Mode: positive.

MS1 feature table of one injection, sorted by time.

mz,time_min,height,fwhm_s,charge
553.541,16.77,3.0e1,11,-
638.212,16.77,3.0e1,3,-
626.194,16.77,2.3e1,5,-
611.179,16.78,6.3e1,7,-
636.638,16.78,6.1e1,19,-
593.578,16.78,4.7e1,12,-
607.590,16.78,4.2e1,2,-
670.607,16.78,2.9e1,7,-
561.491,16.78,2.7e1,3,-
714.687,16.78,1.9e1,6,-
655.606,16.78,1.6e1,4,-
588.537,16.79,4.6e1,7,-
667.662,16.79,1.7e1,5,-
634.617,16.79,6.6e1,9,-
593.567,16.79,4.9e1,16,-
548.511,16.79,4.0e1,6,-
573.501,16.79,3.1e1,4,-
489.332,16.79,2.8e1,4,-
764.542,16.79,1.8e1,6,-
731.627,16.79,1.4e1,4,-
577.542,16.80,3.9e1,8,-
526.529,16.80,3.8e1,12,-
645.589,16.80,2.9e1,7,-
656.597,16.80,2.8e1,8,-
563.534,16.80,2.8e1,4,-
494.464,16.80,2.4e1,5,-
484.391,16.80,1.8e1,5,-
693.465,16.80,1.7e1,5,-
498.498,16.80,1.4e1,4,-
564.542,16.81,6.5e1,26,-
619.579,16.81,4.8e1,3,-
579.555,16.81,3.8e1,6,-
549.516,16.81,2.8e1,4,-
677.653,16.81,2.2e1,9,-
674.647,16.82,4.5e1,9,-
556.461,16.82,2.3e1,11,-
112.087,16.82,2.2e1,9,-
637.517,16.82,1.8e1,5,-
600.535,16.83,4.3e1,5,-
635.603,16.83,4.1e1,7,-
313.236,16.83,3.8e1,4,-
532.472,16.83,3.3e1,8,-
583.584,16.83,2.8e1,3,-
521.483,16.83,2.2e1,9,-
566.562,16.84,5.7e1,10,-
666.643,16.84,4.7e1,3,-
638.644,16.84,3.8e1,7,-
657.579,16.84,3.2e1,4,-
512.507,16.84,2.7e1,5,-
618.580,16.85,5.9e1,7,-
582.584,16.85,5.8e1,7,-
565.533,16.85,4.0e1,4,-
642.597,16.85,3.7e1,5,-
560.505,16.85,3.2e1,4,-
473.346,16.85,2.4e1,5,-
529.424,16.85,1.8e1,7,-
528.419,16.85,1.4e1,3,-
578.560,16.86,5.5e1,6,-
604.564,16.86,5.2e1,4,-
496.470,16.86,2.4e1,7,-
520.486,16.86,2.3e1,5,-
279.157,16.86,1.4e1,4,-
406.329,16.87,5.1e1,8,-
603.543,16.87,4.8e1,16,-
623.624,16.87,4.1e1,12,-
595.586,16.87,4.1e1,7,-
540.539,16.87,3.8e1,4,-
525.512,16.87,2.3e1,7,-
457.334,16.87,2.2e1,3,-
556.585,16.87,1.9e1,5,-
741.605,16.87,1.4e1,5,-
338.343,16.88,4.5e1,7,-
591.554,16.88,3.9e1,10,-
686.657,16.88,2.6e1,5,-
695.475,16.88,2.0e1,4,-
129.992,16.88,1.5e1,10,-
570.471,16.89,2.3e1,3,-
675.510,16.89,2.2e1,7,-
720.707,16.89,2.2e1,5,-
273.166,16.89,1.9e1,4,-
111.019,16.90,1.4e1,9,-
624.636,16.90,4.4e1,3,-
563.518,16.90,3.4e1,6,-
561.515,16.90,3.4e1,4,-
572.484,16.90,2.8e1,4,-
554.423,16.90,1.3e1,6,-
646.613,16.91,5.3e1,9,-
538.529,16.91,4.2e1,5,-
600.518,16.91,3.6e1,6,-
534.483,16.91,3.4e1,6,-
649.629,16.91,3.3e1,9,-
399.302,16.91,2.9e1,4,-
637.643,16.91,2.8e1,5,-
721.553,16.91,2.4e1,3,-
542.459,16.91,2.2e1,3,-
653.566,16.91,1.8e1,5,-
527.527,16.91,1.7e1,6,-
588.538,16.92,4.1e1,14,-
565.541,16.92,4.1e1,8,-
549.501,16.92,2.8e1,5,-
613.532,16.92,2.8e1,5,-
341.268,16.92,2.3e1,8,-
129.988,16.92,2.1e1,7,-
407.342,16.92,1.8e1,3,-
507.445,16.92,1.5e1,3,-
744.722,16.92,1.4e1,4,-
729.580,16.92,1.3e1,3,-
650.640,16.93,5.0e1,5,-
595.594,16.93,4.7e1,7,-
554.561,16.93,4.4e1,5,-
313.237,16.93,3.1e1,2,-
570.584,16.93,2.4e1,9,-
519.458,16.93,2.4e1,12,-
597.492,16.93,1.8e1,5,-
756.682,16.93,1.7e1,6,-
339.347,16.93,1.6e1,4,-
124.087,16.93,1.5e1,6,-
605.562,16.94,4.7e1,4,-
662.648,16.94,4.6e1,9,-
660.639,16.94,4.5e1,5,-
562.531,16.94,4.3e1,4,-
658.615,16.94,4.2e1,5,-
552.536,16.95,5.5e1,7,-
605.573,16.95,4.6e1,8,-
565.192,16.95,4.5e1,7,-
217.106,16.95,3.4e1,9,-
571.477,16.95,3.1e1,3,-
628.554,16.95,2.8e1,5,-
597.602,16.95,2.7e1,7,-
647.620,16.95,2.7e1,6,-
684.631,16.95,2.6e1,5,-
544.113,16.95,2.2e1,5,-
495.459,16.95,2.2e1,3,-
529.428,16.95,1.8e1,3,-
473.357,16.95,1.7e1,6,-
550.522,16.95,5.6e1,15,-
630.590,16.95,5.0e1,8,-
576.530,16.95,4.8e1,4,-
617.570,16.95,4.3e1,6,-
635.616,16.95,3.9e1,5,-
519.133,16.95,3.6e1,6,-
688.660,16.95,2.5e1,6,-
597.611,16.95,2.3e1,13,-
261.137,16.95,1.6e1,3,-
648.629,16.96,6.1e1,20,-
690.662,16.96,3.7e1,2,-
663.463,16.96,3.5e1,4,-
313.232,16.96,2.9e1,4,-
533.464,16.96,2.6e1,5,-
526.418,16.96,1.6e1,5,-
226.956,16.96,1.2e1,4,-
391.279,16.97,6.0e1,3,-
577.537,16.97,4.0e1,4,-
661.637,16.97,3.2e1,8,-
556.572,16.97,2.9e1,6,-
705.517,16.97,2.7e1,2,-
399.308,16.97,2.4e1,4,-
596.610,16.98,5.2e1,7,-
616.569,16.98,5.1e1,13,-
540.536,16.98,4.1e1,4,-
631.580,16.98,3.0e1,5,-
542.547,16.98,1.9e1,3,-
650.655,16.99,5.4e1,7,-
615.534,16.99,4.1e1,11,-
401.286,16.99,3.9e1,4,-
534.499,16.99,3.5e1,3,-
539.515,16.99,3.4e1,8,-
544.473,16.99,3.1e1,9,-
559.488,16.99,2.4e1,3,-
691.684,16.99,2.3e1,6,-
722.730,16.99,1.9e1,4,-
129.992,16.99,1.9e1,5,-
552.547,17.00,6.1e1,5,1
391.286,17.00,5.3e1,3,-
548.510,17.00,4.7e1,10,-
579.548,17.00,4.1e1,4,-
535.490,17.00,3.7e1,5,-
565.548,17.00,3.6e1,4,-
508.478,17.00,2.4e1,4,-
604.574,17.01,4.9e1,3,-
633.602,17.01,2.9e1,4,-
620.612,17.01,5.7e1,4,-
610.615,17.01,5.0e1,4,-
525.507,17.01,1.9e1,5,-
567.554,17.02,3.7e1,6,-
587.515,17.02,3.2e1,11,-
702.220,17.02,2.8e1,3,-
489.324,17.02,2.6e1,4,-
694.720,17.02,1.8e1,3,-
193.155,17.03,5.8e1,4,-
952.565,17.03,2.3e1,3,-
376.316,17.04,5.7e1,5,-
392.314,17.04,5.5e1,3,-
212.193,17.04,4.6e1,4,-
198.188,17.04,4.5e1,4,-
175.148,17.04,3.3e1,5,-
173.133,17.04,2.5e1,3,-
927.241,17.04,1.6e1,6,-
422.300,17.05,3.4e1,3,-
975.536,17.05,2.7e1,6,-
